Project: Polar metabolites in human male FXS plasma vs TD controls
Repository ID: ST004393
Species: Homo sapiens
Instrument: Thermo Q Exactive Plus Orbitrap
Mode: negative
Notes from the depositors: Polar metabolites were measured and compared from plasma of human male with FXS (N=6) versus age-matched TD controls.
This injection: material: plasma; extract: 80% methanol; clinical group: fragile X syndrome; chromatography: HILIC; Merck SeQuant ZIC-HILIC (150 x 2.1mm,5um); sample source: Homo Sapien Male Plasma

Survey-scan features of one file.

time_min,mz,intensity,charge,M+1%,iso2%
2.06,761.546,2.4e5,-,-,-
2.06,193.123,2.1e5,-,-,-
2.06,187.133,1.7e5,-,-,-
2.06,614.456,1.6e5,-,-,-
2.06,211.134,1.5e5,-,-,-
2.06,209.154,1.5e5,-,-,-
2.06,185.154,1.2e5,-,-,-
2.06,226.157,1.1e5,-,-,-
2.06,253.145,2.1e5,-,-,-
2.06,512.269,1.2e5,-,-,-
2.06,599.321,1.2e5,-,-,-
2.06,588.440,9.6e4,-,-,-
2.06,620.293,9.5e4,-,-,-
2.06,454.326,8.5e4,-,-,-
2.06,327.254,8.3e4,-,-,-
2.06,417.156,7.3e4,-,-,-
2.08,507.224,5.0e5,1,31,-
2.08,526.295,3.2e5,1,33,-
2.08,201.022,3.0e5,-,-,-
2.08,341.270,1.2e5,-,-,-
2.08,227.621,1.2e5,-,-,-
2.08,464.314,1.9e5,-,-,-
2.08,642.487,1.1e5,1,57,-
2.08,351.254,8.9e4,-,-,-
2.08,353.270,8.4e4,-,-,-
2.08,327.218,7.5e4,-,-,-
2.08,314.104,6.6e4,-,-,-
2.10,763.562,4.8e5,1,41,-
2.10,167.107,3.3e5,-,-,-
2.10,616.472,3.2e5,-,-,-
2.10,619.289,2.6e5,-,-,-
2.10,157.086,2.1e5,-,-,-
2.10,349.168,1.2e5,-,-,-
2.10,253.108,1.2e5,-,-,-
2.10,226.073,1.2e5,-,-,-
2.10,79.956,1.1e5,-,-,-
2.10,848.596,1.1e5,-,-,-
2.10,240.979,7.8e4,-,-,-
2.11,449.255,7.8e5,1,26,-
2.11,630.342,2.9e5,1,39,-
2.11,502.296,2.5e5,-,-,-
2.11,508.341,2.0e5,1,35,-
2.11,528.310,1.6e5,1,31,-
2.11,339.254,1.5e5,-,-,-
2.11,595.289,1.5e5,1,33,-
2.11,610.373,9.6e4,-,-,-
2.13,628.326,5.2e5,1,35,-
2.13,431.317,3.5e5,1,27,-
2.13,607.346,3.5e5,-,-,-
2.13,436.283,2.6e5,-,-,-
2.13,222.974,2.3e5,-,-,-
2.13,149.096,1.8e5,-,-,-
2.13,227.002,1.4e5,-,-,-
2.13,498.263,1.1e5,-,-,-
2.13,244.041,6.9e4,-,-,-
2.13,632.357,9.0e4,-,-,-
2.13,544.341,8.5e4,-,-,-
2.13,221.082,7.5e4,-,-,-
2.13,603.314,7.2e4,-,-,-
2.15,385.169,7.7e5,1,20,4
2.15,78.958,7.3e5,-,-,-
2.15,463.284,6.2e5,-,-,-
2.15,165.040,5.2e5,-,-,-
2.15,522.357,4.1e5,1,33,-
2.15,542.326,3.9e5,1,32,-
2.15,387.185,3.6e5,1,24,-
2.15,483.252,2.5e5,1,51,-
2.15,202.090,2.4e5,-,-,-
2.15,492.310,2.2e5,-,-,-
2.15,462.274,1.8e5,-,-,-
2.15,223.007,1.8e5,-,-,-
2.15,460.292,1.6e5,-,-,-
2.15,462.299,9.8e4,-,-,-
2.15,230.068,7.1e4,-,-,-
2.16,497.276,6.3e5,1,23,-
2.16,225.059,5.6e5,2,25,-
2.16,570.342,5.3e5,-,-,-
2.16,568.362,3.8e5,1,27,-
2.16,488.278,2.2e5,-,-,-
2.16,496.282,1.7e5,-,-,-
2.16,481.236,1.5e5,-,-,-
2.16,494.266,1.4e5,-,-,-
2.16,608.356,1.4e5,-,-,-
2.16,474.263,1.2e5,-,-,-
2.16,393.242,1.1e5,-,-,-
2.16,226.067,9.5e4,-,-,-
2.16,588.331,8.1e4,-,-,-
2.17,423.252,2.4e5,-,-,-
2.17,225.571,2.2e5,-,-,-
2.17,602.310,2.0e5,-,-,-
2.17,162.078,2.0e5,-,-,-
2.17,499.292,1.9e5,-,-,-
2.17,188.057,1.7e5,-,-,-
2.17,155.070,1.1e5,-,-,-
2.17,259.112,8.0e4,-,-,-
2.18,461.268,5.8e5,-,-,-
2.18,555.342,4.2e5,-,-,-
2.18,520.342,3.7e5,1,21,-
2.18,578.310,3.0e5,-,-,-
2.18,504.310,2.9e5,1,33,-
2.18,431.219,2.3e5,-,-,-
2.18,419.257,2.3e5,-,-,-
2.18,490.295,1.8e5,-,-,-
2.18,506.326,1.5e5,-,-,-
2.18,492.250,1.3e5,-,-,-
2.18,485.267,1.1e5,-,-,-
2.18,565.335,9.4e4,-,-,-
2.18,455.220,9.2e4,-,-,-
2.18,537.331,6.7e4,-,-,-
2.20,468.250,7.4e5,1,23,-
2.20,904.570,3.7e5,1,46,-
2.20,159.102,1.3e5,-,-,-
2.20,327.160,1.1e5,-,-,-
2.20,273.135,8.9e4,-,-,-
2.20,493.314,6.8e4,-,-,-
2.20,481.046,3.8e5,1,25,-
2.20,550.316,2.5e5,1,28,-
2.20,566.347,1.8e5,-,-,-
2.20,571.345,1.6e5,-,-,-
2.20,503.301,1.3e5,-,-,-
2.20,538.315,1.1e5,-,-,-
2.20,236.105,9.1e4,-,-,-
2.20,574.316,8.9e4,-,-,-
2.20,449.132,8.1e4,-,-,-
2.20,484.047,6.8e4,-,-,-
2.20,387.254,6.6e4,-,-,-
2.20,489.227,6.5e4,-,-,-
2.22,311.223,4.1e5,1,18,-
2.22,180.019,3.8e5,-,-,-
2.22,155.107,3.6e5,-,-,-
2.22,188.006,3.6e5,-,-,-
2.22,79.956,2.8e5,-,-,-
2.22,564.331,2.8e5,-,-,-
2.22,156.056,2.1e5,-,-,-
2.22,120.019,2.1e5,-,-,-
2.22,191.057,1.9e5,-,-,-
2.22,225.064,1.8e5,-,-,-
2.22,142.040,1.4e5,-,-,-
2.22,162.030,1.3e5,-,-,-
2.22,158.071,1.2e5,-,-,-
2.22,176.082,1.1e5,-,-,-
2.22,395.257,1.1e5,-,-,-
2.22,587.307,9.3e4,-,-,-
2.22,233.012,8.8e4,-,-,-
2.22,134.894,7.6e4,-,-,-
2.22,249.089,6.9e4,-,-,-
2.23,579.342,1.4e5,-,-,-
2.23,395.220,1.2e5,-,-,-
2.23,343.132,1.0e5,-,-,-
2.23,530.302,9.8e4,-,-,-
2.23,579.315,9.6e4,-,-,-
2.23,682.340,8.5e4,-,-,-
2.23,421.273,7.2e4,-,-,-
2.23,247.072,7.1e4,-,-,-
2.23,288.620,6.7e4,-,-,-
2.25,229.108,5.6e5,1,19,-
2.25,407.221,5.5e5,1,23,-
2.25,125.000,1.5e5,-,-,-
2.25,231.124,1.5e5,-,-,-
2.25,333.207,7.5e4,-,-,-
2.25,465.250,3.1e5,1,24,-
2.25,542.346,2.7e5,1,25,-
2.25,542.309,2.5e5,1,24,-
2.25,483.044,2.3e5,-,-,-
2.25,556.290,1.8e5,-,-,-
2.27,528.295,4.9e5,-,-,-
2.27,137.023,9.0e4,-,-,-
2.27,291.125,5.7e5,-,-,-
2.27,381.205,2.7e5,1,18,-
2.27,221.104,2.3e5,-,-,-
2.27,466.295,6.9e4,-,-,-
2.29,242.176,4.0e5,1,18,-
2.29,583.257,3.6e5,1,45,-
2.29,215.002,2.4e5,-,-,-
2.29,190.050,2.2e5,-,-,-
2.29,331.130,1.5e5,-,-,-
2.29,277.156,8.6e4,-,-,-
2.29,351.166,7.1e4,-,-,-
2.30,287.023,3.2e5,1,15,-
2.30,529.298,1.3e5,-,-,-
2.30,343.249,1.1e5,1,22,-
2.30,453.263,9.4e4,-,-,-
2.32,129.091,5.4e5,-,-,-
2.32,141.091,3.8e5,-,-,-
2.32,291.626,2.6e5,2,20,-
2.32,263.129,1.9e5,-,-,-
2.32,415.140,1.4e5,-,-,-
2.32,415.226,9.3e4,-,-,-
2.32,99.044,8.7e4,-,-,-
2.32,140.034,7.9e4,-,-,-
2.32,391.286,4.5e5,1,24,-
2.32,329.176,2.6e5,1,21,-
2.32,241.108,6.9e4,-,-,-
2.34,515.287,7.4e5,1,32,-
2.34,207.012,3.0e5,-,-,-
2.34,331.192,2.7e5,1,28,-
2.34,213.113,2.2e5,-,-,-
2.34,178.032,1.7e5,-,-,-
2.34,309.207,1.7e5,-,-,-
2.34,519.317,1.6e5,1,31,-
2.34,262.620,1.5e5,2,22,-
2.34,447.130,1.3e5,-,-,-
2.34,162.030,1.1e5,-,-,-
2.34,285.207,9.6e4,-,-,-
2.34,243.033,9.4e4,-,-,-
2.34,180.077,7.5e4,-,-,-
2.34,334.135,6.4e4,-,-,-
2.34,391.226,2.3e5,1,27,-
2.34,533.334,8.4e4,-,-,-
2.34,669.277,7.6e4,1,44,-
2.34,485.328,6.9e4,-,-,-
2.36,145.086,4.1e5,-,-,-
2.36,212.094,2.0e5,-,-,-
2.36,238.128,1.8e5,-,-,-
2.36,161.082,1.7e5,-,-,-
2.36,329.234,1.5e5,-,-,-
2.36,156.066,1.3e5,-,-,-
2.36,176.985,1.3e5,-,-,-
2.36,259.155,1.2e5,-,-,-
2.36,166.061,1.2e5,-,-,-
2.36,234.109,1.2e5,-,-,-
2.36,94.003,1.1e5,-,-,-
2.36,204.089,1.1e5,-,-,-
2.36,243.171,9.4e4,-,-,-
2.36,98.035,9.3e4,-,-,-
2.36,188.093,8.9e4,-,-,-
2.36,167.057,7.9e4,-,-,-
2.36,217.072,7.8e4,-,-,-
2.37,263.628,6.4e5,2,35,-
2.37,517.303,1.1e5,1,37,-
2.37,509.276,8.6e4,-,-,-
2.37,529.267,8.5e4,-,-,-
2.37,327.218,8.1e4,-,-,-
2.37,269.151,7.6e4,-,-,-
2.39,182.045,7.4e5,-,-,-
2.39,195.066,6.8e5,-,-,-
2.39,101.060,3.4e5,-,-,-
2.39,116.024,2.5e5,-,-,-
2.39,156.056,2.1e5,-,-,-
2.39,138.055,1.6e5,-,-,-
2.39,176.057,1.4e5,-,-,-
2.39,142.040,1.4e5,-,-,-
2.39,169.051,1.4e5,-,-,-
2.39,528.265,1.3e5,-,-,-
2.39,126.019,1.1e5,-,-,-
2.39,258.147,1.0e5,-,-,-
2.39,307.192,8.5e4,-,-,-
2.39,611.381,7.3e4,-,-,-
2.39,110.974,7.3e4,-,-,-
2.39,163.039,7.1e4,-,-,-
2.39,325.202,6.6e4,-,-,-
2.39,425.231,6.7e5,1,24,-
2.39,505.302,1.5e5,1,38,-
2.39,259.119,1.2e5,-,-,-
2.39,535.313,9.4e4,-,-,-
2.39,462.178,7.2e4,-,-,-
2.39,445.208,6.9e4,-,-,-
2.39,295.191,6.8e4,-,-,-
2.39,549.329,6.6e4,-,-,-
2.41,183.066,4.2e5,-,-,-
2.41,133.058,3.0e5,-,-,-
2.41,215.092,2.5e5,-,-,-
2.41,232.059,1.6e5,-,-,-
2.41,252.147,1.4e5,-,-,-
2.41,277.129,1.1e5,-,-,-
2.41,301.121,1.1e5,-,-,-
2.41,521.297,9.4e4,-,-,-
2.41,323.187,9.0e4,-,-,-
2.41,289.130,8.6e4,-,-,-
2.41,397.169,8.3e4,-,-,-
2.41,281.176,6.5e4,-,-,-
2.42,376.226,3.0e5,1,19,-
2.42,464.302,2.5e5,1,34,-
2.42,513.271,2.1e5,-,-,-
2.42,223.134,2.0e5,-,-,-
2.42,455.230,1.1e5,-,-,-
2.42,481.245,1.1e5,-,-,-
2.42,283.192,7.9e4,-,-,-
2.42,245.139,7.6e4,-,-,-
2.42,231.113,7.5e4,-,-,-
2.42,511.255,6.8e4,-,-,-
2.42,431.230,6.8e4,-,-,-
2.42,491.287,6.7e4,-,-,-
2.44,463.307,5.6e5,-,-,-
2.44,443.156,2.1e5,-,-,-
2.44,257.176,1.9e5,-,-,-
2.44,525.271,1.7e5,1,27,-
2.44,149.060,1.2e5,-,-,-
2.44,531.282,1.2e5,1,40,-
2.44,256.132,1.1e5,-,-,-
2.44,155.070,1.0e5,-,-,-
2.44,236.093,9.6e4,-,-,-
2.44,227.110,9.4e4,-,-,-
2.44,447.276,8.6e4,-,-,-
2.44,302.661,8.6e4,-,-,-
2.44,347.163,7.9e4,-,-,-
2.44,278.990,7.2e4,-,-,-
2.44,311.666,6.8e4,-,-,-
2.44,229.062,6.7e4,-,-,-
2.44,303.668,6.7e4,-,-,-
2.44,227.129,6.1e5,1,12,-
2.44,539.250,3.7e5,1,29,-
2.44,511.292,3.7e5,1,29,-
2.44,380.258,1.6e5,1,19,-
2.44,627.376,8.9e4,1,25,-
2.46,505.209,3.8e5,1,30,-
2.46,224.894,3.6e5,-,-,-
2.46,252.100,3.6e5,2,21,-
2.46,172.984,3.6e5,-,-,-
2.46,174.022,1.8e5,-,-,-
2.46,94.992,1.2e5,-,-,-
2.46,221.074,9.2e4,-,-,-
2.46,165.066,8.9e4,-,-,-
2.46,311.006,8.8e4,-,-,-
2.46,144.044,8.3e4,-,-,-
2.48,122.897,5.4e5,-,-,-
2.48,79.956,3.1e5,-,-,-
2.48,166.887,1.7e5,-,-,-
2.48,266.090,9.6e4,-,-,-
2.48,118.899,9.2e4,-,-,-
2.48,121.903,7.7e4,-,-,-
2.51,173.990,4.3e5,-,-,-
2.51,222.897,3.0e5,-,-,-
2.51,233.067,1.4e5,-,-,-
2.51,368.972,6.5e4,-,-,-
2.53,212.057,7.0e4,-,-,-
2.55,105.045,7.6e5,-,-,-
2.55,142.040,1.2e5,-,-,-
2.55,104.024,1.1e5,-,-,-
2.55,180.077,8.9e4,-,-,-
2.55,90.970,8.6e4,-,-,-
2.55,108.032,8.4e4,-,-,-
2.55,154.061,7.7e4,-,-,-
2.58,189.077,4.1e5,-,-,-
2.58,76.003,3.0e5,-,-,-
2.58,249.926,1.2e5,-,-,-
2.58,122.071,1.1e5,-,-,-
2.58,137.023,1.1e5,-,-,-
2.58,367.159,9.8e4,-,-,-
2.58,201.089,8.8e4,-,-,-
2.58,149.054,8.5e4,-,-,-
2.58,369.174,8.0e4,-,-,-
2.58,218.104,7.8e4,-,-,-
2.58,141.029,7.1e4,-,-,-
2.58,84.027,7.0e4,-,-,-
2.58,153.066,7.0e4,-,-,-
2.58,248.582,6.4e4,-,-,-
2.58,255.160,1.6e5,-,-,-
2.60,127.075,1.2e5,-,-,-
2.60,171.011,1.1e5,-,-,-
2.60,149.994,8.9e4,-,-,-
2.63,152.034,8.2e4,-,-,-
2.63,215.056,7.8e4,-,-,-
2.63,103.998,7.2e4,-,-,-
2.63,164.034,6.7e4,-,-,-
2.65,247.929,1.1e5,-,-,-
2.65,178.073,8.9e4,-,-,-
2.65,764.565,6.9e4,-,-,-
2.67,169.097,4.2e5,-,-,-
2.67,100.984,9.1e4,-,-,-
2.70,131.070,2.1e5,-,-,-
2.70,165.055,1.5e5,-,-,-
2.70,93.018,1.2e5,-,-,-
2.70,151.039,1.1e5,-,-,-
2.70,155.045,8.5e4,-,-,-
2.70,821.575,7.7e4,-,-,-
2.72,75.007,7.9e5,-,-,-
2.72,136.050,7.2e5,-,-,-
2.72,74.989,5.7e5,-,-,-
2.72,92.020,1.9e5,-,-,-
2.72,147.030,1.4e5,-,-,-
2.72,98.035,1.4e5,-,-,-
2.72,97.003,1.3e5,-,-,-
2.72,148.062,1.3e5,-,-,-
2.72,136.039,1.1e5,-,-,-
2.72,181.991,1.0e5,-,-,-
2.72,84.019,9.0e4,-,-,-
2.72,107.049,8.7e4,-,-,-
2.72,117.045,8.2e4,-,-,-
2.72,147.055,8.0e4,-,-,-
2.72,133.991,7.9e4,-,-,-
2.72,154.061,7.4e4,-,-,-
2.72,218.068,6.7e4,-,-,-
2.72,164.071,6.7e4,-,-,-
2.75,173.986,4.2e5,-,-,-
2.75,123.901,9.0e4,-,-,-
2.75,126.055,7.4e4,-,-,-
2.75,127.039,6.9e4,-,-,-
2.75,241.120,6.6e4,-,-,-
2.77,116.927,6.8e5,-,-,-
2.77,93.000,2.4e5,-,-,-
2.77,150.055,1.0e5,-,-,-
2.79,116.042,1.1e5,-,-,-
2.79,139.003,8.6e4,-,-,-
2.82,79.956,2.2e5,-,-,-
2.82,203.057,1.0e5,-,-,-
2.82,129.038,9.4e4,-,-,-
2.82,197.082,7.5e4,-,-,-
2.82,170.081,7.3e4,-,-,-
2.82,162.041,6.7e4,-,-,-
